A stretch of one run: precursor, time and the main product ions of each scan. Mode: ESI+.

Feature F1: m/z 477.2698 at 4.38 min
477.2696 (100); 405.2491 (82); 406.2517 (19); 399.1281 (6);
125.0880 (4); 325.1550 (3); 124.0812 (3); 351.1894 (3);
369.1975 (3); 407.2567 (3); 347.2063 (2); 324.1446 (2);
126.0965 (2); 180.1051 (2); 343.1662 (2); 451.1697 (2);
381.1176 (2); 162.1162 (2)

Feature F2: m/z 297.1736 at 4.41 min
285.1633 (100); 124.0805 (62); 211.1268 (40); 164.0750 (33);
136.0802 (31); 125.0875 (27); 110.0639 (24); 225.1404 (21);
212.1359 (19); 283.1472 (18); 126.0951 (17); 270.1393 (14);
286.1648 (14); 269.1287 (13); 271.1456 (12); 226.1485 (9);
166.0913 (8); 83.0926 (7); 180.1078 (7); 159.1204 (7);
272.1541 (7); 239.1587 (6); 133.1049 (6); 284.1527 (6);
236.1438 (6); 171.0362 (6); 96.0848 (6); 285.1256 (5);
256.1212 (5); 265.1390 (5); 282.1386 (5); 121.0917 (4);
254.1633 (4); 161.0571 (4); 210.1247 (4); 213.1377 (4)

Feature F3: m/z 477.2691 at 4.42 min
477.2689 (100); 405.2482 (79); 406.2518 (17); 351.1860 (13);
369.1981 (8); 433.1565 (6); 180.1058 (5); 333.1772 (5);
301.1566 (4); 329.1523 (4); 344.1786 (4); 247.0966 (4);
121.1070 (3); 126.0263 (3); 399.1223 (3); 352.1966 (3);
124.0802 (3); 199.1518 (3); 175.1537 (3); 125.0857 (3);
152.0623 (3); 407.2502 (3); 120.0841 (3); 143.0928 (3);
330.1559 (3); 225.1642 (3); 209.1335 (2); 208.0638 (2);
321.1458 (2); 157.1028 (2); 159.1204 (2); 400.1289 (2);
83.0918 (2); 164.0745 (2); 151.1163 (2); 126.0968 (2)

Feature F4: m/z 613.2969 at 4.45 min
365.1497 (100); 536.2361 (62); 613.3007 (57); 343.1672 (51);
462.2705 (47); 366.1543 (37); 490.2321 (32); 591.3185 (29);
491.2382 (22); 344.1724 (22); 337.2558 (18); 593.3317 (18);
537.2404 (16); 463.2705 (14); 210.0795 (13); 492.2487 (13);
180.1065 (12); 367.1633 (12); 480.2784 (12); 202.0883 (12);
592.3212 (11); 502.2566 (10); 321.1595 (10); 311.1769 (10);
325.1542 (9); 484.2544 (9); 554.2521 (9); 520.2714 (9);
313.1562 (8); 567.3184 (8); 116.0766 (8); 323.1666 (8);
148.0070 (8); 468.2442 (7); 476.2838 (7); 263.1441 (6)

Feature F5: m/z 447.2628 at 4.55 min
447.2593 (100); 375.2371 (89); 376.2404 (20); 124.0807 (7);
253.1971 (6); 110.0756 (6); 351.1880 (5); 445.2560 (5);
140.1105 (4); 156.0809 (4); 287.2032 (3); 134.0329 (3);
395.2986 (3); 377.2461 (3); 159.1213 (3); 145.1063 (3);
369.2004 (2); 287.1624 (2); 199.1502 (2); 121.1053 (2);
213.1655 (2); 136.0680 (2); 133.1086 (2); 317.1935 (2);
211.1557 (2)

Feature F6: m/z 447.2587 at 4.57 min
375.2375 (100); 447.2592 (91); 376.2421 (22); 124.0801 (6);
110.0753 (4); 140.1114 (4); 445.2593 (4); 253.1962 (4);
377.2404 (3); 159.1225 (3); 145.1054 (3); 351.1833 (3);
136.0670 (2); 156.0809 (2); 223.1359 (2); 95.0909 (2)

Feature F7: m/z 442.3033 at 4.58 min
375.2379 (100); 131.0754 (46); 353.2507 (15); 124.0803 (13);
253.1942 (12); 103.0823 (11); 269.1920 (10); 107.0903 (10);
140.1097 (10); 93.0761 (9); 137.0648 (8); 95.0904 (8);
177.0556 (8); 145.0334 (8); 109.1081 (8); 439.1812 (8);
371.2565 (8); 423.2896 (8); 250.1499 (8); 228.0537 (7);
159.1233 (7); 211.1552 (7); 105.0758 (7); 180.1049 (7);
133.1051 (7); 301.0651 (7); 167.0899 (6); 189.1352 (6);
147.1216 (6); 267.1764 (6); 110.0759 (6); 150.1014 (6);
111.0612 (6); 121.1046 (6); 440.3008 (6); 130.0910 (6)

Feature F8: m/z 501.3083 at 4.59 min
245.1682 (100); 217.1735 (60); 273.1628 (52); 98.1014 (32);
116.0759 (25); 246.1714 (20); 134.1017 (17); 132.0857 (14);
86.1021 (13); 274.1664 (12); 229.1607 (10); 218.1773 (10);
345.1464 (8); 126.0265 (7); 498.3164 (6); 463.2688 (5);
337.2552 (5); 363.1583 (5); 462.2720 (5); 99.1043 (3);
209.1364 (3); 208.0672 (3); 105.0759 (3); 199.1503 (3);
227.1448 (3); 157.1066 (3); 133.1052 (3); 175.1160 (3);
480.3068 (3); 159.1213 (3); 173.1345 (3); 499.3140 (3);
107.0934 (3); 156.0825 (3); 177.1323 (2); 180.1069 (2)

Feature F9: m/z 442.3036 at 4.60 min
375.2362 (100); 131.0738 (24); 228.0520 (24); 269.1983 (19);
177.0609 (18); 145.1044 (16); 124.0793 (14); 137.0649 (13);
119.0903 (13); 180.1058 (13); 140.1102 (12); 147.1210 (12);
439.1908 (12); 159.1220 (11); 121.1071 (11); 251.1790 (11);
145.0337 (10); 157.1093 (10); 439.2758 (10); 353.2442 (9);
301.0721 (9); 253.1976 (9); 149.1021 (8); 107.0915 (8);
211.1463 (8); 221.1389 (8); 309.0963 (8); 371.2571 (7);
260.0424 (7); 369.2489 (7); 197.1344 (7); 271.2101 (7);
111.0564 (7); 199.1501 (7); 213.1650 (7); 422.1465 (7)

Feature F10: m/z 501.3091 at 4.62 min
245.1684 (100); 217.1729 (53); 273.1628 (46); 98.1018 (26);
116.0752 (19); 246.1715 (19); 229.1591 (14); 132.0858 (13);
462.2687 (12); 86.1025 (11); 134.1019 (10); 126.0261 (10);
274.1679 (9); 218.1786 (9); 337.2540 (8); 159.1215 (8);
466.3465 (7); 463.2657 (7); 499.3055 (6); 498.3274 (6);
345.1449 (6); 110.0767 (5); 180.1055 (5); 208.0672 (5);
147.1227 (5); 319.2406 (5); 171.1215 (5); 149.1356 (5);
105.0750 (5); 107.0919 (4); 448.3358 (4); 199.1511 (4);
95.0662 (4); 133.1057 (4); 156.0822 (4); 157.1050 (4)

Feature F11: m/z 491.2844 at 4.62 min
491.2845 (100); 419.2635 (71); 420.2676 (16); 351.1862 (6);
369.1977 (6); 489.3203 (4); 421.2660 (3); 149.1007 (2);
247.0896 (2); 349.1700 (2); 333.1786 (2); 361.2191 (2);
489.2469 (2); 472.3413 (1); 465.2567 (1); 367.1795 (1);
489.2146 (1); 420.2128 (1)

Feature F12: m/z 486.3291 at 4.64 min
359.1621 (100); 419.2631 (28); 360.1652 (28); 331.1669 (27);
131.0744 (13); 332.1685 (8); 358.1540 (7); 271.1493 (7);
152.0760 (5); 369.1977 (4); 156.0808 (4); 361.1638 (4);
103.0803 (4); 351.1865 (4); 484.2921 (3); 299.1408 (3);
300.1443 (3); 341.1492 (3); 161.1396 (3); 185.1354 (3);
272.1522 (3); 333.1759 (3); 313.1544 (3); 447.2715 (3);
483.2347 (3); 147.1212 (2); 367.1865 (2); 111.0807 (2);
175.1489 (2); 253.1356 (2); 110.0747 (2); 119.0893 (2);
159.1206 (2); 330.1595 (2); 369.2444 (2); 136.0834 (2)

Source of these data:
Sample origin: Mus musculus
Acquired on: impact
This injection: health: Chagas disease (infected); material: feces; time: day 49 post-infection; latitude and longitude as deposited: 32.84 N, 117.26 W; infection phase: post; treatment: Trypanosoma cruzi infection (CL+Luc); extract: 50% methanol; method: LC-MS C18 positive ESI, maXis Impact
Accession: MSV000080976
